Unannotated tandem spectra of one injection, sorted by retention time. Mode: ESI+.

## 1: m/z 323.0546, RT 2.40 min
323.0549 <1.00>
177.9190 <0.07>
148.1711 <0.08>
122.9935 <0.07>
118.0307 <0.07>
115.0095 <0.09>
91.8889 <0.12>
82.9450 <0.09>
80.9480 <0.09>
79.0289 <0.08>
50.9218 <0.06>

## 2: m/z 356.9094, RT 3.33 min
288.9223 <0.13>
220.9344 <0.46>
195.1689 <0.07>
150.8831 <0.06>
90.9767 <1.00>
82.9453 <0.07>
80.9482 <0.17>
53.0192 <0.06>

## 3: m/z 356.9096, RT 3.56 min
288.9217 <0.19>
240.9424 <0.09>
220.9347 <0.59>
218.8645 <0.07>
137.8719 <0.06>
122.1093 <0.06>
90.9767 <1.00>
80.9480 <0.12>
64.9710 <0.05>

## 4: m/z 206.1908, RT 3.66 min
206.1906 <0.58>
143.9971 <0.38>
125.9866 <0.23>
120.9812 <0.04>
116.0531 <0.06>
104.8607 <0.02>
102.9704 <0.15>
84.9598 <1.00>
80.9480 <0.25>
59.0496 <0.16>
56.9653 <0.02>

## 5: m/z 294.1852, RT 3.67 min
226.9511 <0.08>
196.9681 <0.05>
193.8735 <0.04>
158.9640 <0.36>
157.0495 <0.20>
133.1255 <0.04>
96.9219 <0.07>
90.9766 <0.96>
80.9480 <0.22>
59.0690 <0.04>
58.0656 <1.00>

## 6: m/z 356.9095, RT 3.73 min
300.8776 <0.05>
288.9225 <0.19>
288.8651 <0.05>
220.9347 <0.56>
218.8098 <0.06>
118.8898 <0.05>
90.9767 <1.00>
80.9482 <0.05>
55.9991 <0.05>
53.0347 <0.05>

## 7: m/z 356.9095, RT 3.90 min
288.9224 <0.19>
220.9346 <0.70>
197.1422 <0.06>
175.0233 <0.06>
140.9880 <0.05>
129.9393 <0.06>
96.9219 <0.06>
90.9767 <1.00>
82.9450 <0.09>
82.0575 <0.05>
80.9483 <0.06>
69.0340 <0.05>
51.9244 <0.05>
50.9113 <0.05>

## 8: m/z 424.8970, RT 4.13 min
364.1952 <0.08>
317.8103 <0.09>
293.2927 <0.08>
288.9216 <0.28>
220.9344 <0.63>
213.2522 <0.08>
210.9789 <0.07>
127.8544 <0.07>
115.9607 <0.08>
93.0014 <0.07>
90.9767 <1.00>
87.9342 <0.07>
80.9481 <0.09>
79.9863 <0.07>
55.9026 <0.06>

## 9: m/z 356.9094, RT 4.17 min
347.9222 <0.05>
288.9218 <0.28>
284.7531 <0.05>
262.9635 <0.05>
235.0851 <0.05>
228.9395 <0.06>
220.9346 <0.50>
105.8571 <0.05>
93.0686 <0.05>
90.9767 <1.00>
80.9480 <0.09>

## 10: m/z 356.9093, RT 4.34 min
288.9222 <0.23>
220.9346 <0.58>
192.0328 <0.04>
93.9995 <0.04>
90.9767 <1.00>
55.0616 <0.03>
50.0179 <0.04>

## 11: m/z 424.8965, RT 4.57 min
369.8934 <0.07>
347.0374 <0.07>
288.9214 <0.30>
246.1994 <0.07>
220.9349 <0.62>
200.1274 <0.07>
96.9221 <0.08>
90.9767 <1.00>
80.9480 <0.07>
54.0344 <0.05>

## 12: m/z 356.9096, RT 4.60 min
288.9218 <0.19>
266.7668 <0.05>
220.9346 <0.58>
186.9068 <0.04>
150.1794 <0.05>
93.1198 <0.04>
90.9767 <1.00>
80.9481 <0.05>
53.9678 <0.03>

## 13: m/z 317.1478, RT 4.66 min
289.1158 <0.11>
288.1134 <0.61>
287.1109 <0.15>
286.1071 <0.06>
271.1054 <0.18>
270.1029 <1.00>
269.1002 <0.22>
268.0967 <0.10>

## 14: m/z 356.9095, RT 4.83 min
288.9216 <0.27>
235.0851 <0.05>
220.9346 <0.69>
207.2090 <0.05>
179.0887 <0.05>
168.1370 <0.04>
158.9644 <0.06>
142.0963 <0.05>
136.8568 <0.05>
129.8725 <0.05>
111.0359 <0.04>
103.9055 <0.05>
98.0082 <0.05>
96.9221 <0.05>
90.9766 <1.00>
82.9451 <0.06>
80.9479 <0.06>
62.9823 <0.04>

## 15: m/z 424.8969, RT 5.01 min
303.1279 <0.06>
288.9225 <0.33>
287.2416 <0.06>
277.0139 <0.06>
263.8677 <0.06>
220.9345 <0.48>
168.1196 <0.06>
96.9220 <0.09>
90.9767 <1.00>
89.0598 <0.10>
80.9480 <0.08>
53.9931 <0.05>
52.0581 <0.05>

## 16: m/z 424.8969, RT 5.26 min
399.4123 <0.08>
288.9213 <0.35>
288.9071 <0.07>
220.9347 <0.56>
162.8842 <0.07>
161.0513 <0.07>
124.9065 <0.06>
96.9221 <0.09>
90.9767 <1.00>
80.9481 <0.11>
51.9025 <0.05>

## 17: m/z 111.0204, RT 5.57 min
105.0034 <0.06>
98.0074 <0.19>
97.0096 <0.37>
96.0094 <0.09>
91.8898 <0.03>
90.9477 <0.05>
89.0020 <0.20>
88.0043 <0.64>
87.0041 <1.00>
84.0810 <0.03>
83.0605 <0.02>
82.0653 <0.03>
77.9989 <0.08>
72.9374 <0.03>
70.0654 <0.11>
58.0656 <0.05>
56.9652 <0.04>
55.0183 <0.02>

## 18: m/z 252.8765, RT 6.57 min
212.2378 <0.06>
185.8896 <0.16>
184.8894 <1.00>
135.1172 <0.03>
111.1170 <0.02>
95.0855 <0.03>
90.9768 <0.02>
87.0443 <0.03>
83.0857 <0.04>
69.0703 <0.03>
57.0704 <0.02>

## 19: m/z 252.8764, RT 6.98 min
212.2374 <0.05>
185.8895 <0.13>
184.8893 <1.00>
135.1170 <0.03>
109.1013 <0.02>
97.1014 <0.02>
87.0441 <0.04>
83.0857 <0.04>
69.0702 <0.06>
60.0449 <0.02>
57.0704 <0.02>

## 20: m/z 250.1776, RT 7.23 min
250.1777 <1.00>
194.1329 <0.06>
182.8950 <0.18>
133.1018 <0.06>
124.0872 <0.07>
114.9993 <0.05>
91.8887 <0.08>
90.9766 <0.08>
80.9479 <0.06>
59.0497 <0.06>
57.9492 <0.05>
50.0058 <0.05>

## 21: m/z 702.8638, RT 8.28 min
414.0386 <0.02>
376.2360 <0.03>
365.8982 <0.02>
362.9267 <0.07>
226.9515 <1.00>
218.2782 <0.02>
158.9641 <0.48>
113.1022 <0.03>
90.9767 <0.50>
55.0732 <0.02>

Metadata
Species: Mus musculus
Acquired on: Q Exactive
Preparation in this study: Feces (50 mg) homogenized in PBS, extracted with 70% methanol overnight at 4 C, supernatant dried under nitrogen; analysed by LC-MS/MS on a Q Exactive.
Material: feces
Title: Mono-Colonized GF Reporter Mice
Keywords: Germ-free, Mouse
Repository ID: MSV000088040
